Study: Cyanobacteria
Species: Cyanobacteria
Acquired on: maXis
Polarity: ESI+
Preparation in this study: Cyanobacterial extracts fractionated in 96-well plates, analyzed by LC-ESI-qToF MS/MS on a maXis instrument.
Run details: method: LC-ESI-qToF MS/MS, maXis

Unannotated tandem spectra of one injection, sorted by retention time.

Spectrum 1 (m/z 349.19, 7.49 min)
349.21	100
347.22	14
275.06	12
169.10	11
349.26	10
217.08	10
143.08	10
201.10	10
302.89	10
251.93	10

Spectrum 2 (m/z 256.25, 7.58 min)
256.26	100
256.31	8
175.15	8
199.15	7
147.12	5
116.11	5
143.56	5
219.40	5
123.12	4
191.15	4

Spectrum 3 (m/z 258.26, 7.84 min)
258.28	100
256.26	29
189.99	13
241.06	12
108.10	10
70.00	10
131.09	10
148.94	10
175.11	10
235.67	10

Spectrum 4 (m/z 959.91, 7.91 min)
959.97	100
864.73	9
727.18	7
226.95	6
869.35	6
416.87	6
855.24	6
870.17	6
659.73	6
942.53	6

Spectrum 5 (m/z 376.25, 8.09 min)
116.96	100
376.26	79
191.16	68
335.41	66
266.24	62
319.24	61
374.25	59
203.03	57
209.38	57
270.23	57

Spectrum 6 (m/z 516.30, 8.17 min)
516.32	100
309.28	7
514.36	7
438.92	6
514.31	6
313.86	6
324.24	5
255.18	5
158.97	5
359.23	5

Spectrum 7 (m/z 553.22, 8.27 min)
553.26	100
419.18	10
420.88	10
454.85	9
153.79	8
537.00	8
553.01	8
347.24	8
536.50	8
550.86	8

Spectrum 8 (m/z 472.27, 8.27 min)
472.30	100
134.02	14
297.10	12
469.30	11
336.92	11
396.88	10
472.23	10
163.98	10
224.91	10
286.88	9

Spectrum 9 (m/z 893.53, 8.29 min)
893.58	100
185.15	10
777.62	8
598.82	7
226.95	7
857.62	7
826.38	7
830.86	7
288.92	7
880.91	6

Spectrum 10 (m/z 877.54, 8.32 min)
877.59	100
226.96	13
735.81	7
875.94	7
674.75	7
877.86	7
226.94	7
877.14	7
339.20	7
339.25	7

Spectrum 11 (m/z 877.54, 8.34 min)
877.58	100
231.11	7
388.88	7
807.31	6
850.65	6
431.16	6
349.24	6
639.37	6
801.76	6
796.18	5

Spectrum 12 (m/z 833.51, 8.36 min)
833.56	100
553.25	12
554.74	9
833.66	9
723.62	8
175.08	8
514.81	8
447.13	8
135.05	8
516.80	7

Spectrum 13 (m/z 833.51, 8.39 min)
833.55	100
419.22	6
494.56	6
560.88	6
809.00	5
625.41	5
831.35	5
374.84	5
754.74	5
689.45	5

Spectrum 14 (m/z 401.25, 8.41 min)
258.16	100
343.22	43
344.22	29
151.07	23
243.14	23
286.15	20
287.16	19
401.26	16
201.09	16
259.16	14

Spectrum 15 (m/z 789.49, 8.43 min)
789.53	100
787.50	6
785.54	6
218.72	6
236.13	6
352.90	6
675.26	5
343.22	5
158.97	5
400.13	5

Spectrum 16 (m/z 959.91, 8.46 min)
959.96	100
957.99	10
957.47	9
756.78	8
351.15	8
660.22	8
736.47	8
332.18	8
850.13	8
276.34	8

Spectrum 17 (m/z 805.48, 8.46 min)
805.53	100
735.50	5
356.13	5
92.99	5
216.92	5
194.94	5
331.18	4
783.65	4
805.64	4
674.87	4

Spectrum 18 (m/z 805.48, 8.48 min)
805.53	100
801.57	7
227.21	5
327.15	5
382.84	5
799.36	4
756.22	4
186.15	4
226.95	4
467.15	4

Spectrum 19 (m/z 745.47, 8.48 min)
745.50	100
743.46	13
329.94	10
540.92	9
264.21	9
322.87	9
745.57	9
471.23	9
381.20	9
477.70	9

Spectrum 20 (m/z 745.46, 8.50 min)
745.51	100
743.42	8
117.09	6
158.96	5
343.22	5
554.74	5
668.74	5
226.95	5
614.73	5
668.80	5

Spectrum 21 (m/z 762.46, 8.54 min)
762.50	100
226.95	45
288.92	28
159.00	24
135.00	23
477.48	22
759.59	22
187.89	21
422.87	21
693.20	20

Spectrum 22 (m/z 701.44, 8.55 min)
701.48	100
430.93	10
701.56	10
419.21	8
649.39	8
310.31	8
573.85	7
546.81	6
264.03	6
566.89	6

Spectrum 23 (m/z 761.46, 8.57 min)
761.50	100
226.95	4
158.96	4
185.16	4
603.37	3
186.16	3
692.78	2
748.67	2
250.18	2
492.89	2

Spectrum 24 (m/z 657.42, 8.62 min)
657.45	100
226.95	15
288.93	12
92.96	9
486.89	7
219.18	7
406.81	6
433.81	6
442.23	6
135.01	6

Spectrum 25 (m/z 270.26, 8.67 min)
270.28	100
270.22	7
234.01	6
52.02	6
119.08	6
201.82	5
238.63	5
239.93	5
240.24	5
189.17	5

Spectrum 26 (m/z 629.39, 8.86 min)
629.42	100
288.92	4
472.28	4
550.29	3
220.92	3
445.28	3
626.40	3
424.89	2
313.27	2
369.15	2

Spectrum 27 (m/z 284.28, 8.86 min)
284.29	100
102.09	4
214.40	3
191.18	3
266.42	3
88.08	3
237.68	3
200.20	3
156.04	3
125.84	3

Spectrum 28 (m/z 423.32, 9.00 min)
423.35	100
288.92	31
379.82	11
380.31	10
170.12	9
255.16	9
370.81	9
420.27	9
361.81	8
113.06	8

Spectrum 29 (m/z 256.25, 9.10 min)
256.26	100
238.25	3
58.17	2
137.13	1
172.41	1
67.53	1
54.81	1
167.92	1
125.13	1
204.15	1

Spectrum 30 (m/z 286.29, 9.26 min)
286.31	100
284.30	18
220.93	13
82.21	10
179.67	9
284.34	7
286.13	7
129.32	6
211.25	6
268.29	6

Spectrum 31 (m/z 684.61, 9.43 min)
684.64	100
282.28	26
667.64	21
666.64	18
300.28	12
226.95	11
300.30	9
467.73	9
344.78	9
468.54	9

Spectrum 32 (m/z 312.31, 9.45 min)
312.32	100
113.68	8
270.86	8
310.32	8
263.32	7
198.03	7
312.23	6
142.05	5
184.88	5
107.98	5

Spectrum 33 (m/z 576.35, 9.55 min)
576.38	100
245.17	10
276.15	9
487.17	9
574.40	9
576.28	8
226.95	8
576.69	8
292.23	8
573.43	8

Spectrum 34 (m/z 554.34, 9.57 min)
554.37	100
158.97	14
551.63	11
226.94	10
539.99	7
552.40	6
422.24	6
554.17	6
537.50	6
184.89	6

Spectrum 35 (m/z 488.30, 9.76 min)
488.33	100
270.21	7
288.90	7
351.20	6
144.08	6
163.52	6
477.34	6
469.21	5
286.92	5
388.22	5

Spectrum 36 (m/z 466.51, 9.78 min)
466.53	100
466.32	12
242.29	6
417.34	4
420.19	3
204.71	3
329.25	3
466.83	3
222.00	3
326.20	3

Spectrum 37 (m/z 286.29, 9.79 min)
286.31	100
281.62	15
220.94	13
141.08	10
105.76	9
229.21	8
154.33	8
156.89	8
62.67	8
128.81	8

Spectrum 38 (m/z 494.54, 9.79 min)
494.56	100
288.92	13
492.54	13
226.95	10
263.16	8
379.24	8
149.05	8
165.83	7
185.60	7
164.97	7

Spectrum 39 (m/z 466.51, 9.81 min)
466.53	100
466.33	15
466.83	7
466.60	6
153.10	5
334.93	5
242.29	3
449.21	3
334.82	3
466.16	3

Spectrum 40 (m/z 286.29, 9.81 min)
286.31	100
220.94	10
197.14	9
119.08	8
233.90	7
284.30	7
284.32	7
157.26	6
205.19	6
265.92	6

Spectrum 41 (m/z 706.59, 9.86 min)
706.63	100
158.97	14
620.41	9
430.91	8
226.87	8
226.95	8
294.94	8
403.36	8
184.96	7
199.94	7

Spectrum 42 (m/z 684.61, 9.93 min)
684.65	100
666.63	27
282.28	23
667.63	18
226.95	14
264.27	13
300.28	11
272.70	11
649.63	11
668.62	10

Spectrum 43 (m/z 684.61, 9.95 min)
684.65	100
282.27	29
265.24	26
667.64	22
666.64	18
283.28	15
300.29	13
264.27	13
226.95	11
648.64	9

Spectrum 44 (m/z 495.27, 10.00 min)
495.30	100
495.57	25
226.95	9
493.55	6
158.96	4
436.50	3
339.28	3
360.33	3
457.06	3
184.90	3

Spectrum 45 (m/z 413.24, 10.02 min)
413.26	100
410.47	19
411.47	17
411.31	9
158.96	8
133.95	8
77.66	7
327.14	7
396.42	7
397.81	7

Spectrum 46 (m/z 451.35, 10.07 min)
451.37	100
413.27	12
200.20	10
220.68	8
381.30	6
430.78	6
335.33	6
449.33	6
256.30	6
170.08	5

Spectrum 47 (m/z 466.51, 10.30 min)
466.53	100
242.28	6
466.82	6
226.95	4
120.42	3
166.09	3
420.46	2
466.40	2
338.70	2
184.89	2

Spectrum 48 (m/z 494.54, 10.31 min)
494.56	100
226.95	15
492.55	10
215.59	6
287.80	6
381.80	5
382.29	5
184.89	5
166.03	5
494.29	5

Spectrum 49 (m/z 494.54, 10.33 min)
494.57	100
492.55	8
226.95	6
453.79	6
288.92	6
270.32	6
362.92	6
320.01	5
437.41	5
198.07	5

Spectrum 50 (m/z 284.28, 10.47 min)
284.29	100
92.54	5
262.40	5
181.99	5
237.45	5
209.04	5
187.10	5
267.28	4
261.90	4
123.57	4

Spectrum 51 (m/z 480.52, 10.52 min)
480.55	100
183.10	7
356.64	7
433.01	7
446.86	6
478.29	6
270.31	6
280.88	6
441.29	6
359.43	6

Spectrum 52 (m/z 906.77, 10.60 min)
226.95	100
702.87	32
770.82	17
362.92	15
634.87	15
158.96	14
904.61	13
498.90	12
566.88	11
904.57	10

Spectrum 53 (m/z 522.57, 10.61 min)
522.60	100
388.85	17
320.86	12
158.97	9
510.47	7
226.96	7
519.56	6
197.12	6
318.88	6
498.97	6

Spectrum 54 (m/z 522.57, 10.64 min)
522.60	100
184.89	11
520.58	11
320.86	9
388.86	8
330.84	7
520.33	7
252.88	6
313.83	6
492.55	6

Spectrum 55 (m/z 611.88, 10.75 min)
226.95	100
611.92	66
158.96	54
540.88	42
226.98	35
568.74	33
271.97	31
570.43	30
255.01	29
344.83	29

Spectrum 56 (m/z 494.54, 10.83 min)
494.56	100
226.95	9
492.54	7
425.20	7
357.29	5
479.80	5
113.13	4
453.31	4
487.71	4
270.28	4

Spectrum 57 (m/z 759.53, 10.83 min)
759.57	100
647.45	24
535.32	23
648.45	21
689.60	9
158.96	7
271.98	7
441.22	7
294.92	7
216.92	7

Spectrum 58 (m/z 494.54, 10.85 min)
494.57	100
226.95	20
362.93	8
158.97	6
492.55	6
453.78	4
494.43	3
425.22	3
458.47	3
471.81	3

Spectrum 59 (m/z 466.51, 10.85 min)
466.53	100
226.95	7
158.96	6
466.33	5
428.15	5
350.80	5
197.19	5
242.28	5
353.49	4
466.82	4

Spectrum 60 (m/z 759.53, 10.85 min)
759.58	100
647.45	30
648.44	20
535.33	18
226.95	15
688.62	14
424.21	13
756.80	13
362.93	11
430.97	8
